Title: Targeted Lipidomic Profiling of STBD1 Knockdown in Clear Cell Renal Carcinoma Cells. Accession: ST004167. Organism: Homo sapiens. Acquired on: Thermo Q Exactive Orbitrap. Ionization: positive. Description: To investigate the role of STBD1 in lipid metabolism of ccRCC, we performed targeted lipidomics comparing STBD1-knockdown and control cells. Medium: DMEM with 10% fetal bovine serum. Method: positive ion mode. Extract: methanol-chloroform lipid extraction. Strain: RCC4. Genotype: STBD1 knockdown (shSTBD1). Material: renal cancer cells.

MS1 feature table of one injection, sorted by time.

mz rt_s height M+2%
437.1938 629 5.2e4 -
413.2666 629 3.5e4 -
781.6218 631 2.4e5 -
748.5223 631 1.7e5 -
639.4965 631 1.3e5 -
425.1973 631 5.6e4 -
849.6185 631 4.9e4 -
338.0924 631 3.2e4 -
759.6381 632 6.2e5 -
589.4809 632 5.4e5 -
726.5413 632 5.2e5 -
852.5702 632 4.2e5 -
992.7009 632 2.8e5 -
636.6769 632 2.0e5 -
563.5399 632 1.7e5 -
665.5108 632 1.6e5 -
862.5917 632 6.3e4 -
1535.1209 632 5.2e4 -
798.0918 634 2.6e5 -
970.7206 634 1.5e5 -
341.2323 634 6.0e4 -
812.5436 634 5.8e4 -
776.5556 636 4.1e5 -
660.5562 636 1.4e5 -
569.4630 636 1.1e5 -
840.5752 636 1.0e5 -
1492.1655 636 9.2e4 -
286.2376 636 8.9e4 -
1515.1540 636 8.5e4 -
1490.1486 636 7.1e4 -
298.2458 636 4.4e4 -
758.6058 637 6.1e5 -
1550.2122 637 5.8e5 32
1572.1906 637 4.1e5 45
802.5718 637 2.0e5 -
1543.1850 637 1.7e5 -
489.9449 637 1.5e5 -
1516.1673 637 1.5e5 -
1539.1548 637 1.3e5 -
784.6191 637 1.3e5 -
1562.1452 637 1.3e5 -
841.5779 637 1.1e5 -
1560.1275 637 8.9e4 -
866.5908 637 8.1e4 -
1537.1339 637 7.3e4 -
1602.2415 638 6.4e5 49
796.5843 638 6.1e5 -
1624.2262 638 3.7e5 50
833.6513 638 3.4e5 -
1217.4148 638 2.6e5 -
828.5765 638 2.1e5 -
814.5533 638 1.8e5 -
1598.7060 638 1.7e5 -
846.6703 638 1.6e5 -
1568.1910 638 1.6e5 -
1191.3963 638 1.5e5 -
1590.1862 638 1.5e5 -
916.6785 638 1.5e5 -
872.5696 638 1.4e5 -
820.5911 638 1.4e5 -
1534.2146 638 1.4e5 -
1518.1822 638 1.3e5 -
1564.1623 638 1.3e5 -
848.6146 638 1.1e5 -
799.6032 638 8.6e4 -
1567.1782 638 8.0e4 -
1204.4045 640 4.7e5 -
788.6771 640 4.3e5 -
1124.9056 640 2.1e5 -
788.7356 640 1.6e5 -
1560.2296 640 1.0e5 -
1234.3855 640 9.9e4 -
846.6067 640 8.5e4 -
1239.4021 640 8.3e4 -
265.1796 640 7.5e4 -
1557.1977 640 7.0e4 -
313.2374 640 5.8e4 -
241.2159 640 5.0e4 -
785.6539 642 5.5e5 11
1336.2225 642 2.8e5 -
824.1093 642 2.6e5 -
788.7146 642 2.6e5 -
1185.0434 642 2.4e5 -
241.1794 642 8.5e4 -
413.7856 642 8.4e4 -
822.6618 643 5.6e5 -
868.5571 643 4.4e5 64
895.5774 643 2.9e5 -
852.5887 643 1.8e5 -
822.6011 645 6.3e5 39
804.5902 645 4.0e5 -
904.6017 645 3.8e5 -
946.5736 645 2.1e5 -
844.6429 645 1.7e5 -
936.5448 645 9.7e4 -
894.5690 645 9.7e4 -
1376.1441 646 2.1e5 -
610.5886 646 1.0e5 -
921.5928 646 6.9e4 -
665.6553 646 6.0e4 -
793.5943 646 5.7e4 -
615.4963 648 2.8e5 -
579.6190 648 2.8e5 -
610.5406 648 6.7e4 -
631.4696 648 6.6e4 -
742.5363 649 1.5e5 -
820.6208 651 3.6e5 -
699.5536 651 3.2e5 -
829.7983 651 1.2e5 -
866.5921 651 4.6e4 -
799.5434 651 4.1e4 -
233.1898 651 3.3e4 -
812.5437 651 3.1e4 -
756.6348 652 6.4e5 -
782.6038 652 4.2e5 -
738.6238 652 3.3e5 -
622.6614 652 2.2e5 -
782.6503 652 2.1e5 -
1578.1440 652 2.0e5 51
764.6410 652 1.7e5 -
636.5565 652 1.5e5 -
942.6880 652 1.2e5 -
1359.8513 652 8.4e4 -
764.7746 652 6.8e4 -
836.6529 652 5.8e4 -
1604.1594 652 5.7e4 -
1564.1618 652 4.9e4 -
318.3002 652 4.0e4 -
234.2214 652 3.2e4 -
733.5920 652 2.9e4 -
776.5586 654 2.9e5 -
862.6303 654 2.7e5 -
786.6377 654 2.6e5 -
1582.1775 654 1.4e5 -
1560.1929 654 1.3e5 -
395.9070 654 9.4e4 -
789.6973 654 6.9e4 -
690.5429 654 4.8e4 -
776.6168 655 7.0e5 -
1536.0965 655 4.4e5 42
1556.1629 655 3.6e5 44
824.6531 655 3.3e5 -
846.6356 655 3.2e5 -
847.6892 655 3.2e5 -
1534.1788 655 2.9e5 32
784.5267 655 2.8e5 -
1518.1474 655 2.5e5 41
677.6920 655 2.4e5 -
614.5483 655 1.9e5 -
1558.0768 655 1.9e5 41
822.6356 655 1.7e5 -
574.5560 655 1.6e5 -
1540.1297 655 1.5e5 -
631.5663 655 1.4e5 -
1500.1385 655 1.3e5 -
731.5201 655 9.3e4 -
830.5223 655 8.2e4 -
852.5047 655 7.8e4 -
703.5757 655 7.8e4 -
745.5614 655 6.0e4 -
341.2321 655 5.8e4 -
707.5406 655 5.7e4 -
736.5435 655 4.6e4 -
665.5346 655 4.4e4 -
536.1659 655 4.1e4 -
681.4846 655 3.8e4 -
790.5324 657 6.9e5 14
787.6701 657 3.9e5 -
761.6541 657 3.8e5 13
794.5667 657 3.6e5 -
980.7016 657 2.8e5 -
796.5831 657 2.2e5 -
858.5217 657 1.8e5 -
592.5667 657 1.5e5 -
806.6057 657 1.3e5 -
369.3516 657 1.2e5 -
738.5413 657 1.1e5 -
536.4431 657 9.5e4 -
665.5102 657 7.7e4 -
974.7508 657 7.7e4 -
994.7164 657 7.4e4 -
806.5672 657 6.9e4 -
612.5924 657 5.2e4 -
437.4342 657 5.1e4 -
859.8455 657 5.0e4 -
1071.8790 657 3.5e4 -
1559.6408 657 3.4e4 -
540.5356 657 3.2e4 -
1287.8296 659 5.6e5 -
808.6669 659 4.3e5 -
632.6342 659 2.0e5 -
794.6864 659 1.6e5 -
783.6363 659 1.5e5 -
790.6565 659 1.5e5 -
535.5929 659 8.7e4 -
274.0920 659 6.6e4 -
563.4430 659 6.2e4 -
628.6031 659 5.0e4 -
920.4928 659 4.1e4 -
488.3951 659 3.2e4 -
